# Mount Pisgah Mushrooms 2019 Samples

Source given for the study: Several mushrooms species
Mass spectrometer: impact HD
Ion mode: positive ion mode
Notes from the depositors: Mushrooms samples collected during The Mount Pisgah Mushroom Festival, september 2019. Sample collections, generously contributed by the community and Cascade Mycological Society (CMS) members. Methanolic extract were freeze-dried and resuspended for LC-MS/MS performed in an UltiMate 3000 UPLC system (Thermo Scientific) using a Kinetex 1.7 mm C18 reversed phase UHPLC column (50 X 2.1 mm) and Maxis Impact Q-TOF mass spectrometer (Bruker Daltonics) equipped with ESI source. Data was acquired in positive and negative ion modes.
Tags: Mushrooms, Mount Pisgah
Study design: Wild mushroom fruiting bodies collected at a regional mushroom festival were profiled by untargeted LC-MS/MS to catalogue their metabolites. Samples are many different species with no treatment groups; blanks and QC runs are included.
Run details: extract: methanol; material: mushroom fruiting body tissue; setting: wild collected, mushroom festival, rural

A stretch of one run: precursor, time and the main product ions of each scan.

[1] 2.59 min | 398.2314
strong (>30%): 86.0291 245.1708 279.0722 377.1376
medium (5-30%): 69.0366 85.0349 97.0354 98.0666 113.0308 115.0471 130.0595 131.0573 140.0445 142.0967 149.0675 160.1106 224.0731 227.1553 243.0705 244.1118 246.1727 256.1545 285.0945 327.0625 356.1066 373.0753 382.0956 389.2289

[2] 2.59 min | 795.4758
strong (>30%): 245.1707 795.4744
medium (5-30%): 86.0302 160.1097 175.0374 246.1709 377.1323 399.1203 777.4708
weak (<5%): 86.0658 127.0142 142.0980 143.1042 226.1032 244.1149 261.1643 263.1518 400.1195 415.1037 421.0987 504.2917 523.3076 533.3199 649.3907 665.4170 681.3953 682.4001 793.4559

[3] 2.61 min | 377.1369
strong (>30%): 243.0713
medium (5-30%): 172.0654 198.0467 200.0623 216.0583 244.0742 377.1366
weak (<5%): 359.1246

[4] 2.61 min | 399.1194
strong (>30%): 399.1196
medium (5-30%): 243.0739 279.0732 356.1083
weak (<5%): 70.0321 84.0127 86.0303 105.0419 110.0435 120.0554 136.0634 172.0031 185.0779 187.0924 204.0225 240.0612 246.1687 271.1021 280.0740 291.0742 337.1450 349.0739 375.9107 382.0952 397.1708

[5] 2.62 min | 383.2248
strong (>30%): 86.0295 155.0578 231.1530 245.1689
medium (5-30%): 69.0363 98.0671 113.0803 115.0471 116.0444 127.0598 128.0794 129.0762 130.0221 131.0551 131.0926 142.0975 146.0931 156.0607 160.1176 182.0945 211.0087 227.1598 235.0748 244.1118 246.1791 268.1485 303.0850 321.0973

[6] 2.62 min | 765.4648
strong (>30%): 231.1541 245.1697 765.4617
medium (5-30%): 86.0283 160.1104 244.1151 246.1732 651.3877
weak (<5%): 70.0316 98.0675 131.0552 142.0989 146.0934 159.0905 161.1166 200.1133 227.0821 232.1527 247.1728 399.1102 432.2020 433.2039 478.2267 503.3020 633.3803 665.4105 747.4601 748.4588

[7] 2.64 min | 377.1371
strong (>30%): 243.0719 377.1365
medium (5-30%): 70.0335 110.0418 120.0549 128.0464 130.0263 163.0869 166.0629 172.0668 177.0373 188.0576 214.9498 244.0722 247.0820 272.1537 289.9911 316.1372 333.0604 333.1393 334.1557 335.1544 337.1960 362.1478 375.1074
weak (<5%): 131.0234 216.0589

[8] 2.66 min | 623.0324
strong (>30%): 477.9847 540.0039 623.0310
medium (5-30%): 269.9205 289.9299 311.9361 331.9418 351.9488 353.9471 393.9619 413.9699 415.9651 455.9809 475.9893 478.9844 541.0028 558.0156
weak (<5%): 373.9555 457.9794

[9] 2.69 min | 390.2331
strong (>30%): 86.0296 160.1100 245.1700
medium (5-30%): 69.0368 97.0357 98.0675 113.0802 114.0277 115.0478 131.0549 131.0919 142.0983 159.0895 182.0975 226.1007 227.1572 244.1123 245.1335 246.1739 256.1494 315.1834 324.1893 340.1761
weak (<5%): 143.0960 200.1098 307.6781 385.2346 386.2328

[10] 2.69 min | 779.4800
strong (>30%): 245.1699 779.4798
medium (5-30%): 86.0293 160.1103 246.1734 665.4096 761.4712
weak (<5%): 113.0799 142.0980 200.1079 227.1581 244.1119 517.3199 518.3187 632.3860 647.3990 666.4129 762.4735

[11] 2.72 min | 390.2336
strong (>30%): 86.0295 142.0981 160.1103 245.1702
medium (5-30%): 69.0373 73.0330 84.0500 97.0361 98.0662 113.0438 113.0795 114.0268 115.0482 131.0559 131.0929 143.0941 157.0382 159.0900 227.1595 244.1133 245.1313 246.1756 256.1490 262.1510 315.1861 329.0374 340.1792 375.2160

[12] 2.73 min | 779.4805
strong (>30%): 245.1692 779.4780
medium (5-30%): 86.0296 142.0981 160.1097 246.1733 665.4048 761.4683 762.4783
weak (<5%): 113.0789 131.0551 131.0935 200.1083 227.1577 244.1113 507.2986 517.3241 632.3875 666.4114 777.4653

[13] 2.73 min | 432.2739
strong (>30%): 89.0292 133.0609 177.0909
medium (5-30%): 86.0635 103.0107 110.0429 127.0719 129.0325 129.0779 130.0410 134.0647 135.0544 136.0518 147.0917 166.0666 169.0398 179.0892 182.1098 217.0529 221.1187 243.0690 414.1319

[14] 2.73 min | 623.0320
strong (>30%): 477.9832 540.0037 558.0147 623.0320
medium (5-30%): 289.9330 331.9471 351.9500 393.9624 413.9697 415.9664 455.9820 475.9879 541.0083
weak (<5%): 269.9228 395.9593

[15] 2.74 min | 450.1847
strong (>30%): 99.0263 130.0241 145.0367 177.0116 199.0519
medium (5-30%): 84.0134 91.9864 127.0245 131.0225 136.0143 146.0401 153.0424 159.0608 159.9834 175.0576 177.9960 181.0398 195.0234 211.0525 231.0265 256.0769 274.0891 288.0507 306.0618 393.2027
weak (<5%): 149.0139 200.0550 239.0497

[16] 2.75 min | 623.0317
strong (>30%): 477.9835 540.0027 623.0312
medium (5-30%): 331.9436 351.9489 393.9648 413.9701 415.9669 455.9825 475.9886 541.0067 558.0138
weak (<5%): 333.9374 353.9436 457.9779

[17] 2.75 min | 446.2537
strong (>30%): 99.0262 130.0243 145.0367 177.0117 199.0521
medium (5-30%): 84.0138 91.9872 127.0239 131.0210 136.0138 153.0426 159.0599 159.9828 175.0584 177.9957 181.0399 195.0233 211.0532 231.0267 243.0268 249.0389 256.0769 274.0884 288.0509 306.0620
weak (<5%): 149.0146 154.0277 239.0492

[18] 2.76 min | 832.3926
strong (>30%): 560.2122 570.2341 832.3933
medium (5-30%): 245.1689 525.1735 558.2156 561.2156 562.2183 568.2389 571.2370 787.3366 830.3966
weak (<5%): 411.1028 446.1417 526.1779 542.2021 718.3254 788.3377 814.3839

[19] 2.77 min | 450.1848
strong (>30%): 99.0263 130.0242 145.0366 177.0116 195.0234 199.0520
medium (5-30%): 84.0140 91.9869 112.0119 127.0242 131.0230 136.0140 146.0399 149.0143 153.0426 159.0605 159.9837 175.0582 177.9958 179.0050 181.0397 200.0553 211.0524 231.0261 256.0777 274.0881 288.0515 306.0624

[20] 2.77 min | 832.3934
strong (>30%): 560.2117 570.2327 832.3922
medium (5-30%): 245.1686 411.1015 525.1718 526.1760 542.2044 558.2186 561.2136 562.2162 571.2365 718.3211 787.3311 814.3861 830.4001
weak (<5%): 446.1420 568.2369 788.3370

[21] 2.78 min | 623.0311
strong (>30%): 477.9839 540.0043 623.0319
medium (5-30%): 289.9297 331.9436 393.9619 413.9681 415.9688 455.9828 475.9892 541.0067 558.0154
weak (<5%): 351.9497 457.9785

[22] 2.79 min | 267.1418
strong (>30%): 105.0415 267.1408
medium (5-30%): 88.0089 91.0234 106.0449 116.0066 120.0530 134.0188 205.0714 249.1295
weak (<5%): 131.0604 135.0215 135.0567 136.0330 141.0448 159.0633 202.0657

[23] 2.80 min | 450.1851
strong (>30%): 99.0263 130.0245 145.0370 177.0116 199.0524
medium (5-30%): 84.0133 91.9872 112.0126 127.0246 127.0870 131.0219 136.0134 146.0397 153.0427 159.0607 159.9832 175.0570 177.9958 181.0394 185.0181 195.0236 211.0531 231.0254 256.0759 257.0610 274.0885 288.0531 306.0617

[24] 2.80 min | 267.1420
strong (>30%): 105.0415 267.1413
medium (5-30%): 88.0079 91.0243 106.0437 107.0215 116.0074 123.0543 133.0363 134.0195 249.1310
weak (<5%): 73.9913 79.0222 95.0198 103.0248 116.9572 120.0533 127.0070 131.0599 136.0337 137.0397 159.0915 168.0761 173.0753 192.9957 202.0649

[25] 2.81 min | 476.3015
strong (>30%): 89.0296 133.0598 177.0883
medium (5-30%): 86.0665 101.0446 103.0090 110.0418 120.0527 134.0614 143.0936 159.0965 178.0954 213.1041 215.1210 220.0817 221.1187 229.0991 239.0734 283.1179 295.0491 319.0841 389.6786 474.2297

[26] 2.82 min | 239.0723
strong (>30%): 239.0719
medium (5-30%): 105.0375 117.0447 145.0786 148.9902 151.0500 215.0389
weak (<5%): 79.0245 91.0228 122.0455 129.0002 140.9990 198.0235

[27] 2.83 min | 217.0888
strong (>30%): 83.0182 111.0162 155.0471 173.0588
medium (5-30%): 99.0138 101.0309 113.0328 127.0490 137.0331 156.0515 217.0898
weak (<5%): 84.0223 129.0280 174.0624

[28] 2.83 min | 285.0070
strong (>30%): 92.0197 108.0162 155.9879
medium (5-30%): 110.0324 129.9922
weak (<5%): 93.0232 109.0208 156.9902 231.0493

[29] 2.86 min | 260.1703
strong (>30%): 84.9980
medium (5-30%): 84.0130 130.0236 144.0762 170.0237 201.0916 260.1725
weak (<5%): 83.0199 114.0253 133.0794 142.0226 147.0545 152.0439 158.9053 159.0963 185.0775 195.0351 209.0377

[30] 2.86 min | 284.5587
strong (>30%): 182.0222 185.0776 186.0843 209.0414 210.0209 210.0476 212.0628
medium (5-30%): 92.0191 108.0169 125.9989 127.0071 155.9898 168.0260 181.0438 182.0504 183.0220 190.0225 196.0222 211.0540 226.0606 238.0460 239.0539 240.0584 248.0578 257.0248 265.0340 266.0424 270.0175
